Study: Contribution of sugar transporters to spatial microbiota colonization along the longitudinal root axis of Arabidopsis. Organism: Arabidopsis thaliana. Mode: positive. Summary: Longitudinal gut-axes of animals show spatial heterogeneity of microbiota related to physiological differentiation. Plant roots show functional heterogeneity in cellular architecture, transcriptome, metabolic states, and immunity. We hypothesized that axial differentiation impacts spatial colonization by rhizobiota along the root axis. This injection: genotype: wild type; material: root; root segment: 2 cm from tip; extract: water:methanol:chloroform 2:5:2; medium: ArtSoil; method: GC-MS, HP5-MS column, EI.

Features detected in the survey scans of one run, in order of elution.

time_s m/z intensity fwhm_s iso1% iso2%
1427 192.995 4.1e3 1 - -
1428 250.986 2.1e3 7 - -
1429 195.049 2.3e3 2 - -
1430 195.046 2.2e3 2 - -
1431 332.058 2.1e3 30 - -
1431 328.023 3.1e3 6 - -
1431 192.991 4.6e3 3 - -
1432 329.027 3.1e3 6 - -
1432 269.032 2.6e3 1 - -
1432 210.024 2.0e3 4 - -
1433 131.033 3.3e3 26 - -
1434 268.020 2.0e3 8 - -
1434 269.036 2.5e3 4 - -
1434 192.991 4.3e3 2 - -
1434 250.987 2.0e3 2 - -
1436 329.028 2.9e3 5 - -
1436 207.156 3.7e3 5 - -
1436 191.999 2.8e3 40 - -
1437 255.012 3.6e3 133 - -
1437 195.049 2.3e3 6 - -
1437 210.026 2.0e3 5 - -
1438 343.027 3.5e3 5 - -
1438 328.021 3.2e3 3 - -
1439 403.035 2.6e3 18 - -
1439 192.990 4.9e3 5 - -
1439 357.061 2.7e3 4 - -
1440 357.063 2.6e3 22 32 -
1441 328.025 3.4e3 2 - -
1441 221.080 5.8e3 10 - -
1442 266.017 2.1e3 59 - -
1442 268.019 2.1e3 9 - -
1442 267.002 6.3e3 16 - -
1442 269.037 2.7e3 3 - -
1443 210.027 2.0e3 1 - -
1444 250.985 2.0e3 14 - -
1444 327.021 9.3e3 32 - -
1444 192.993 4.5e3 7 - -
1445 343.029 3.7e3 4 - -
1445 329.026 2.9e3 4 - -
1445 269.032 2.4e3 2 - -
